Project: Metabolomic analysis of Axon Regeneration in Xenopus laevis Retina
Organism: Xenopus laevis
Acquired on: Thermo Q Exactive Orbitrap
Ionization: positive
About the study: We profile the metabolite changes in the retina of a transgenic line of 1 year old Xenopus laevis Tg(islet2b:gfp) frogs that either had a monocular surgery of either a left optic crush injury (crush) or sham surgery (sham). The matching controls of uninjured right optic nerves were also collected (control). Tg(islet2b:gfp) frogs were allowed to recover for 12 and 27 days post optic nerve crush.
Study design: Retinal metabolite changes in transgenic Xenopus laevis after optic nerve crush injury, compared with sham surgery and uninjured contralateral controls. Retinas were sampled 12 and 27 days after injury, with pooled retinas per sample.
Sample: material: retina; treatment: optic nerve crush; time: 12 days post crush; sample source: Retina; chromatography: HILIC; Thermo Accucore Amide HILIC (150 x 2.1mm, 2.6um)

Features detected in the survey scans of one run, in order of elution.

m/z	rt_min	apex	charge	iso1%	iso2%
325.154	2.07	6.6e5	-	-	-
481.261	2.07	6.6e5	1	22	-
366.292	2.07	6.6e5	1	23	32
483.248	2.07	6.5e5	-	-	-
742.449	2.07	6.4e5	-	-	-
393.285	2.07	6.4e5	1	27	-
449.287	2.07	6.4e5	-	-	-
368.424	2.07	6.4e5	-	-	-
387.086	2.07	6.2e5	1	27	-
94.066	2.07	6.1e5	-	-	-
581.365	2.07	6.0e5	1	35	-
708.488	2.07	5.9e5	1	39	-
571.300	2.07	5.9e5	1	24	29
541.261	2.07	5.8e5	-	-	-
685.392	2.07	5.7e5	-	-	-
313.198	2.07	5.7e5	-	-	-
302.284	2.07	5.6e5	-	-	-
91.055	2.07	5.5e5	-	-	-
101.108	2.07	5.4e5	-	-	-
270.315	2.07	5.4e5	-	-	-
719.353	2.07	5.4e5	-	-	-
509.287	2.07	5.2e5	-	-	-
338.260	2.07	5.1e5	-	-	-
374.341	2.07	5.1e5	-	-	-
146.980	2.07	5.1e5	-	-	-
345.231	2.07	5.1e5	-	-	-
543.248	2.07	5.0e5	-	-	-
172.980	2.07	4.8e5	-	-	-
312.362	2.07	4.8e5	-	-	-
233.078	2.07	4.8e5	-	-	-
495.090	2.07	4.6e5	-	-	-
612.368	2.07	4.5e5	1	35	-
90.092	2.07	4.3e5	-	-	-
489.361	2.07	4.2e5	-	-	-
405.053	2.07	4.2e5	-	-	-
625.392	2.07	4.2e5	-	-	-
615.326	2.07	4.2e5	-	-	-
285.328	2.07	4.2e5	-	-	-
99.092	2.07	4.2e5	-	-	-
153.139	2.07	4.1e5	-	-	-
195.149	2.07	4.1e5	-	-	-
254.284	2.07	4.1e5	-	-	-
158.154	2.07	4.0e5	-	-	-
752.515	2.07	3.9e5	1	43	-
434.266	2.07	3.9e5	-	-	-
405.261	2.07	3.8e5	-	-	-
659.352	2.07	3.7e5	-	-	-
786.475	2.07	3.7e5	1	38	-
525.287	2.07	3.7e5	-	-	-
585.288	2.07	3.7e5	-	-	-
228.232	2.07	3.7e5	-	-	-
526.431	2.07	3.6e5	-	-	-
368.352	2.07	3.6e5	-	-	-
438.378	2.07	3.6e5	-	-	-
144.138	2.07	3.6e5	-	-	-
272.294	2.07	3.6e5	-	-	-
400.305	2.07	3.6e5	-	-	-
186.185	2.07	3.5e5	-	-	-
280.300	2.07	3.5e5	-	-	-
414.336	2.07	3.5e5	-	-	-
511.085	2.07	3.5e5	-	-	-
190.086	2.07	3.4e5	-	-	-
202.180	2.07	3.4e5	-	-	-
482.404	2.07	3.4e5	-	-	-
193.181	2.07	3.4e5	-	-	-
729.418	2.07	3.3e5	-	-	-
240.967	2.07	3.3e5	-	-	-
629.314	2.07	3.3e5	-	-	-
340.321	2.07	3.2e5	-	-	-
388.393	2.07	3.2e5	-	-	-
173.107	2.07	3.1e5	-	-	-
71.082	2.07	3.0e5	-	-	-
465.261	2.07	3.0e5	-	-	-
150.128	2.07	2.9e5	-	-	-
155.154	2.07	2.8e5	-	-	-
200.201	2.07	2.8e5	-	-	-
88.076	2.07	2.8e5	-	-	-
443.333	2.07	2.7e5	-	-	-
439.222	2.07	2.7e5	-	-	-
468.389	2.07	2.7e5	-	-	-
499.222	2.07	2.7e5	-	-	-
186.995	2.07	2.7e5	-	-	-
115.123	2.07	2.6e5	-	-	-
141.102	2.07	2.6e5	-	-	-
569.314	2.07	2.6e5	-	-	-
391.193	2.07	2.5e5	-	-	-
556.441	2.07	2.5e5	-	-	-
479.095	2.07	2.4e5	-	-	-
299.121	2.07	2.4e5	-	-	-
276.268	2.07	2.4e5	-	-	-
116.144	2.07	2.4e5	-	-	-
389.250	2.07	2.4e5	-	-	-
399.250	2.07	2.4e5	-	-	-
303.141	2.07	2.4e5	-	-	-
669.418	2.07	2.4e5	-	-	-
796.541	2.07	2.4e5	-	-	-
328.320	2.07	2.3e5	-	-	-
155.118	2.07	2.3e5	-	-	-
340.257	2.07	2.3e5	-	-	-
415.303	2.07	2.3e5	-	-	-
512.415	2.07	2.3e5	-	-	-
342.212	2.07	2.3e5	-	-	-
424.363	2.07	2.2e5	-	-	-
428.336	2.07	2.2e5	-	-	-
703.378	2.07	2.2e5	-	-	-
222.170	2.07	2.2e5	-	-	-
207.075	2.07	2.2e5	-	-	-
487.360	2.07	2.1e5	-	-	-
399.308	2.07	2.1e5	-	-	-
425.286	2.07	2.1e5	-	-	-
516.388	2.07	2.1e5	-	-	-
291.216	2.07	2.1e5	-	-	-
485.245	2.07	2.1e5	-	-	-
340.393	2.07	2.1e5	-	-	-
242.248	2.07	2.1e5	-	-	-
474.291	2.07	2.0e5	-	-	-
613.340	2.07	2.0e5	-	-	-
226.951	2.07	2.0e5	-	-	-
286.274	2.07	1.9e5	-	-	-
347.167	2.07	1.9e5	-	-	-
376.357	2.07	1.9e5	-	-	-
122.097	2.07	1.9e5	-	-	-
200.237	2.07	1.8e5	-	-	-
498.399	2.07	1.8e5	-	-	-
692.405	2.07	1.8e5	-	-	-
459.328	2.07	1.7e5	-	-	-
542.425	2.07	1.6e5	-	-	-
286.310	2.07	1.6e5	-	-	-
75.094	2.07	1.6e5	-	-	-
473.344	2.07	1.6e5	-	-	-
713.444	2.07	1.6e5	-	-	-
440.357	2.07	1.5e5	-	-	-
454.373	2.07	1.5e5	-	-	-
634.451	2.07	1.5e5	-	-	-
747.405	2.07	1.5e5	-	-	-
569.345	2.07	1.5e5	-	-	-
362.305	2.07	1.5e5	-	-	-
180.088	2.07	1.5e5	-	-	-
586.452	2.07	1.5e5	-	-	-
462.349	2.07	1.4e5	-	-	-
546.399	2.07	1.4e5	-	-	-
600.467	2.07	1.4e5	-	-	-
407.049	2.07	1.4e5	-	-	-
403.193	2.07	1.4e5	-	-	-
371.091	2.23	1.4e6	1	24	-
522.318	2.23	1.3e6	1	25	32
155.144	2.23	1.3e6	-	-	-
270.279	2.23	1.3e6	-	-	-
102.128	2.23	1.3e6	-	-	-
182.190	2.23	1.2e6	1	4	-
116.107	2.23	1.2e6	-	-	-
453.209	2.23	1.2e6	-	-	-
553.313	2.23	1.2e6	1	28	-
631.300	2.23	1.1e6	-	-	-
493.312	2.23	1.1e6	1	20	-
277.104	2.23	1.1e6	-	-	-
160.133	2.23	1.1e6	-	-	-
203.175	2.23	1.1e6	-	-	-
587.274	2.23	1.1e6	1	26	33
119.118	2.23	1.1e6	-	-	-
641.365	2.23	1.1e6	1	36	-
103.095	2.23	1.1e6	-	-	-
242.284	2.23	1.1e6	-	-	-
698.423	2.23	1.1e6	1	35	31
342.336	2.23	1.0e6	-	-	-
597.339	2.23	1.0e6	1	29	-
368.424	2.23	1.0e6	1	23	-
139.050	2.23	1.0e6	-	-	-
111.092	2.23	1.0e6	-	-	-
366.291	2.23	1.0e6	1	26	30
285.289	2.23	1.0e6	-	-	-
537.338	2.23	9.9e5	1	27	-
127.123	2.23	9.8e5	-	-	-
196.206	2.23	9.4e5	1	6	-
328.232	2.23	9.3e5	-	-	-
449.286	2.23	9.2e5	-	-	-
91.055	2.23	9.1e5	-	-	-
195.149	2.23	8.8e5	-	-	-
330.315	2.23	8.8e5	-	-	-
387.086	2.23	8.7e5	1	9	-
437.235	2.23	8.6e5	-	-	-
114.128	2.23	8.3e5	-	-	-
132.003	2.23	8.2e5	-	-	-
608.384	2.23	8.1e5	1	35	-
301.075	2.23	8.0e5	-	-	-
146.980	2.23	7.8e5	-	-	-
742.449	2.23	7.7e5	1	39	-
338.260	2.23	7.6e5	1	26	27
146.019	2.23	7.4e5	-	-	-
313.198	2.23	7.4e5	-	-	-
675.326	2.23	7.3e5	-	-	-
509.287	2.23	7.2e5	-	-	-
121.974	2.23	7.1e5	-	-	-
685.391	2.23	7.1e5	-	-	-
652.410	2.23	7.1e5	1	28	-
97.076	2.23	7.1e5	-	-	-
527.273	2.23	7.0e5	1	33	40
543.247	2.23	6.6e5	-	-	-
233.078	2.23	6.6e5	-	-	-
571.300	2.23	6.5e5	-	-	-
